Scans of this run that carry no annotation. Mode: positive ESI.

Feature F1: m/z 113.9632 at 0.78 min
(78.8729 5.17%)
(85.0665 56.01%)
(95.0494 50.86%)
(95.0843 57.72%)
(97.0737 56.01%)
(109.8649 82.74%)
(113.9639 100.00%)

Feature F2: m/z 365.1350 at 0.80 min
(115.8426 10.17%)
(120.0805 12.20%)
(143.0746 14.78%)
(162.0799 12.38%)
(164.0956 10.72%)
(167.0668 11.09%)
(169.1218 9.43%)
(171.0272 9.24%)
(181.0858 10.35%)
(182.0823 12.38%)
(183.0999 24.58%)
(203.0639 10.17%)
(207.0625 11.83%)
(207.1004 9.80%)
(215.9758 10.72%)
(223.0111 11.83%)
(233.0734 22.74%)
(234.0769 9.43%)
(235.1621 9.24%)
(235.7660 8.69%)
(241.0914 10.53%)
(247.0820 8.87%)
(268.1118 10.72%)
(269.0370 9.06%)
(313.0574 9.80%)
(345.1347 11.09%)
(346.2768 13.31%)
(365.1398 100.00%)

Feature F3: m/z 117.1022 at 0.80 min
(80.9465 44.73%)
(89.0577 47.14%)
(91.0535 47.97%)
(99.0450 47.97%)
(99.0818 57.71%)
(100.0769 42.29%)
(114.0503 77.25%)
(117.0992 100.00%)

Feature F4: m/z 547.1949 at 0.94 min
(142.9485 5.24%)
(199.0614 6.36%)
(199.1147 4.55%)
(205.0942 5.84%)
(211.0755 5.15%)
(217.1106 4.64%)
(223.0912 5.15%)
(225.0759 4.38%)
(233.0791 12.29%)
(233.1221 5.50%)
(234.0796 6.19%)
(235.0888 4.55%)
(253.1017 4.47%)
(257.1339 5.33%)
(261.1145 5.93%)
(279.0799 4.47%)
(337.0593 4.55%)
(337.1035 100.00%)
(337.1931 5.93%)
(338.1066 26.88%)
(339.1119 7.82%)
(355.1362 4.30%)
(365.1402 4.21%)
(366.0182 5.24%)
(369.1203 7.56%)
(382.9114 4.64%)
(393.1270 4.64%)
(491.0973 4.38%)

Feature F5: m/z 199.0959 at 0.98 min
(91.0534 37.67%)
(95.0513 45.90%)
(99.0420 39.72%)
(109.0662 37.67%)
(109.1015 41.09%)
(115.9324 47.95%)
(121.0714 33.57%)
(127.0737 45.21%)
(135.0819 49.32%)
(137.0314 42.46%)
(137.0570 52.05%)
(137.1268 36.99%)
(137.8237 36.99%)
(139.0758 68.51%)
(143.1245 35.62%)
(145.0429 56.84%)
(153.0959 44.53%)
(154.0631 41.77%)
(157.0381 36.99%)
(163.0404 34.94%)
(164.0802 37.67%)
(176.0100 38.35%)
(181.0855 100.00%)
(183.0652 36.30%)
(183.1010 48.63%)
(183.1262 37.67%)
(189.0683 48.63%)
(199.0963 64.40%)

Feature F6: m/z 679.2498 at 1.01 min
(163.0785 13.53%)
(165.1028 11.53%)
(181.1071 9.98%)
(183.1836 9.98%)
(229.1229 12.63%)
(233.0421 9.75%)
(248.1078 10.86%)
(315.8349 12.87%)
(317.0796 10.20%)
(329.0013 11.31%)
(335.0065 13.09%)
(337.1020 100.00%)
(338.1090 17.74%)
(339.1011 11.75%)
(341.1504 12.63%)
(347.8431 11.53%)
(348.1360 9.75%)
(365.1367 92.48%)
(365.1989 19.29%)
(366.1398 35.91%)
(367.0533 10.20%)
(367.1422 10.42%)
(370.9634 12.63%)
(419.0164 17.74%)
(445.2296 9.98%)
(464.1011 11.75%)
(518.0736 16.85%)
(676.2720 9.75%)

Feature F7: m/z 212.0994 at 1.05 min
(85.0628 3.65%)
(105.0334 32.37%)
(106.0374 3.42%)
(107.0845 3.26%)
(109.9858 4.32%)
(110.0358 3.70%)
(116.0074 3.59%)
(125.0613 5.16%)
(135.0844 4.04%)
(149.0604 100.00%)
(150.0623 17.22%)
(151.0411 3.20%)
(151.0628 3.37%)
(162.0319 3.48%)
(166.1621 3.09%)
(167.0744 4.32%)
(167.1064 3.03%)
(171.0714 3.26%)
(177.0539 3.87%)
(177.1168 3.20%)
(193.0856 3.70%)
(193.1215 3.76%)
(195.0018 3.09%)
(195.0989 3.65%)
(195.1222 9.03%)
(195.1600 3.59%)
(196.1230 3.76%)

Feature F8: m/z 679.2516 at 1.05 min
(121.1328 11.00%)
(174.1794 11.00%)
(184.1670 7.28%)
(185.0800 8.90%)
(214.8875 6.31%)
(253.0639 7.45%)
(297.0535 9.39%)
(318.0717 6.31%)
(318.8095 10.36%)
(333.6909 6.31%)
(336.1319 8.09%)
(337.1057 47.41%)
(338.1100 8.90%)
(338.1540 8.42%)
(339.1197 8.09%)
(340.3324 7.93%)
(355.0128 6.47%)
(362.1269 9.55%)
(365.1348 100.00%)
(365.1974 14.72%)
(365.7522 6.47%)
(366.1389 48.54%)
(367.1580 9.22%)
(379.1788 7.77%)
(384.0912 9.39%)
(407.0990 7.77%)
(494.0623 6.96%)
(526.1953 6.47%)

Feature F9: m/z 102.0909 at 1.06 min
(88.0252 15.38%)
(102.0929 100.00%)

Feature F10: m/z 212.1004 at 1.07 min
(99.0403 3.94%)
(105.0331 33.64%)
(105.0719 4.08%)
(105.0882 6.82%)
(106.0377 10.41%)
(109.0662 4.43%)
(110.0378 3.80%)
(127.0849 4.79%)
(133.0904 8.87%)
(135.0445 4.71%)
(148.1597 4.01%)
(149.0596 100.00%)
(150.0626 18.37%)
(151.0213 3.80%)
(151.0391 7.88%)
(152.0416 4.64%)
(153.0532 4.15%)
(154.0754 4.29%)
(155.1135 3.94%)
(157.0954 5.14%)
(159.1200 4.01%)
(171.0636 6.40%)
(171.1052 4.43%)
(177.0517 4.29%)
(190.9618 4.08%)
(193.1629 3.87%)
(195.1231 3.80%)
(202.0850 5.00%)

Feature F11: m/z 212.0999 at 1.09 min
(90.0377 3.98%)
(92.1206 4.71%)
(95.0872 5.07%)
(105.0336 47.66%)
(106.0392 8.47%)
(107.0350 4.64%)
(107.0864 8.40%)
(110.9740 4.56%)
(115.0054 3.98%)
(119.0003 4.20%)
(121.0671 5.65%)
(123.0501 4.78%)
(125.9870 3.91%)
(135.0477 4.20%)
(137.0593 3.98%)
(143.9890 4.64%)
(149.0603 100.00%)
(149.1291 3.91%)
(150.0631 27.73%)
(151.0374 7.53%)
(153.0531 4.71%)
(153.0885 5.43%)
(155.1580 3.77%)
(177.0955 3.91%)
(195.0641 5.07%)
(195.1066 6.88%)
(195.1109 8.25%)
(202.0312 5.21%)

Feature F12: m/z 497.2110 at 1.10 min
(140.0449 16.37%)
(158.9770 10.65%)
(167.0908 12.03%)
(182.1144 10.65%)
(185.0803 39.06%)
(185.1123 13.01%)
(228.1160 12.03%)
(235.0583 12.03%)
(244.0789 13.61%)
(254.1020 10.85%)
(263.0881 14.79%)
(275.0498 11.64%)
(285.0624 13.01%)
(285.1127 10.85%)
(311.0837 11.44%)
(321.0065 10.85%)
(323.1541 11.64%)
(337.1042 100.00%)
(338.1059 33.33%)
(341.2606 11.24%)
(363.0388 11.44%)
(365.0812 15.58%)
(365.1389 20.91%)
(366.1436 17.75%)
(367.1523 12.82%)
(374.2094 11.05%)
(439.0084 11.64%)
(482.4051 10.65%)

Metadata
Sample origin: Homo sapiens
MS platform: maXis
Preparation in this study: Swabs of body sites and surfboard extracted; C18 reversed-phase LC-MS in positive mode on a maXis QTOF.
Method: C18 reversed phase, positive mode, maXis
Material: skin swab: Naval
Project: Surferbiome Ireland
